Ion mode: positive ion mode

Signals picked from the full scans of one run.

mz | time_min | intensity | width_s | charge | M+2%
146.975 | 13.64 | 1.2e1 | 4 | - | -
113.963 | 13.65 | 1.9e1 | 4 | - | -
179.023 | 13.65 | 6.9e0 | 4 | - | -
143.965 | 13.66 | 6.6e1 | 9 | - | -
112.107 | 13.66 | 4.1e0 | 4 | - | -
443.328 | 13.66 | 1.7e1 | 5 | - | -
101.073 | 13.68 | 5.0e1 | 3 | - | -
424.388 | 13.68 | 9.1e0 | 7 | - | -
113.016 | 13.69 | 3.6e1 | 4 | - | -
438.409 | 13.70 | 1.5e1 | 4 | - | -
436.406 | 13.71 | 1.2e1 | 4 | - | -
101.512 | 13.71 | 1.2e1 | 3 | - | -
128.967 | 13.71 | 1.0e1 | 5 | - | -
357.287 | 13.71 | 5.1e0 | 4 | - | -
145.954 | 13.72 | 2.5e1 | 2 | - | -
100.009 | 13.72 | 1.7e1 | 3 | - | -
102.036 | 13.72 | 1.4e1 | 6 | - | -
399.306 | 13.72 | 2.1e1 | 5 | - | -
576.542 | 13.72 | 7.3e0 | 4 | - | -
101.075 | 13.73 | 5.1e1 | 15 | - | -
101.504 | 13.74 | 1.0e1 | 3 | - | -
119.009 | 13.75 | 6.7e0 | 3 | - | -
110.521 | 13.76 | 1.0e1 | 7 | - | -
100.015 | 13.77 | 1.7e1 | 6 | - | -
546.512 | 13.77 | 1.1e1 | 4 | - | -
110.023 | 13.77 | 6.5e1 | 6 | - | -
112.523 | 13.77 | 4.9e1 | 14 | - | -
113.019 | 13.77 | 4.6e1 | 16 | - | -
355.289 | 13.77 | 1.8e1 | 4 | - | -
113.981 | 13.77 | 1.6e1 | 4 | - | -
126.970 | 13.77 | 9.1e0 | 3 | - | -
715.141 | 13.77 | 7.1e0 | 4 | - | -
180.990 | 13.78 | 1.2e1 | 4 | - | -
538.572 | 13.78 | 1.0e1 | 5 | - | -
143.965 | 13.79 | 7.6e1 | 12 | - | -
313.912 | 13.79 | 2.0e1 | 4 | - | -
450.396 | 13.80 | 1.4e1 | 4 | - | -
243.887 | 13.81 | 2.7e1 | 3 | - | -
141.005 | 13.82 | 3.8e1 | 4 | - | -
354.946 | 13.82 | 1.3e1 | 5 | - | -
548.561 | 13.83 | 1.5e1 | 4 | - | -
241.887 | 13.83 | 3.0e1 | 4 | - | -
927.209 | 13.83 | 6.1e0 | 4 | - | -
139.997 | 13.84 | 5.4e1 | 8 | - | -
110.019 | 13.84 | 5.4e1 | 3 | - | -
114.024 | 13.84 | 2.0e1 | 6 | - | -
186.978 | 13.85 | 7.4e1 | 7 | - | -
154.974 | 13.86 | 5.5e1 | 9 | - | -
626.604 | 13.86 | 9.1e0 | 8 | - | -
606.581 | 13.87 | 1.3e1 | 6 | - | -
466.439 | 13.88 | 1.4e1 | 3 | - | -
663.638 | 13.88 | 5.1e0 | 5 | - | -
243.893 | 13.89 | 3.2e1 | 4 | - | -
496.480 | 13.90 | 7.3e0 | 7 | - | -
139.994 | 13.93 | 5.5e1 | 5 | - | -
624.726 | 13.93 | 6.1e0 | 4 | - | -
145.956 | 13.94 | 3.1e1 | 4 | - | -
542.541 | 13.94 | 1.2e1 | 4 | - | -
114.011 | 13.94 | 1.0e1 | 4 | - | -
506.478 | 13.94 | 1.5e1 | 6 | - | -
115.961 | 13.95 | 1.8e1 | 5 | - | -
522.502 | 13.95 | 1.3e1 | 7 | - | -
476.434 | 13.96 | 1.5e1 | 5 | - | -
642.616 | 13.97 | 1.6e1 | 5 | - | -
101.010 | 13.97 | 1.4e1 | 10 | - | -
154.969 | 13.98 | 4.7e1 | 10 | - | -
125.961 | 13.98 | 1.1e1 | 10 | - | -
158.968 | 13.99 | 4.6e1 | 7 | - | -
113.964 | 13.99 | 1.3e1 | 5 | - | -
102.089 | 14.00 | 9.1e0 | 4 | - | -
100.013 | 14.01 | 2.1e1 | 9 | - | -
572.518 | 14.02 | 1.2e1 | 4 | - | -
113.019 | 14.04 | 5.7e1 | 5 | - | -
186.987 | 14.05 | 9.3e1 | 5 | - | -
183.966 | 14.05 | 2.6e1 | 6 | - | -
141.001 | 14.06 | 5.3e1 | 10 | - | -
291.883 | 14.06 | 9.1e0 | 4 | - | -
139.994 | 14.07 | 6.1e1 | 6 | - | -
518.451 | 14.08 | 1.7e1 | 5 | - | -
509.478 | 14.08 | 1.3e1 | 3 | - | -
139.020 | 14.08 | 1.0e1 | 3 | - | -
141.961 | 14.10 | 4.3e1 | 5 | - | -
108.020 | 14.11 | 1.1e1 | 9 | - | -
143.965 | 14.13 | 8.3e1 | 11 | - | -
100.513 | 14.15 | 7.3e1 | 25 | - | -
564.580 | 14.15 | 2.6e1 | 4 | - | -
100.014 | 14.15 | 2.1e1 | 5 | - | -
284.924 | 14.16 | 4.1e1 | 4 | - | -
291.894 | 14.16 | 1.0e1 | 5 | - | -
440.421 | 14.16 | 2.1e1 | 4 | - | -
536.501 | 14.16 | 1.8e1 | 5 | - | -
112.521 | 14.17 | 5.2e1 | 14 | - | -
101.077 | 14.18 | 4.3e1 | 6 | - | -
454.459 | 14.18 | 3.1e1 | 2 | - | -
634.610 | 14.18 | 1.5e1 | 4 | - | -
110.022 | 14.19 | 4.9e1 | 10 | - | -
145.961 | 14.19 | 3.0e1 | 5 | - | -
153.957 | 14.19 | 1.0e1 | 4 | - | -
113.016 | 14.21 | 5.3e1 | 4 | - | -
165.990 | 14.21 | 1.9e1 | 4 | - | -
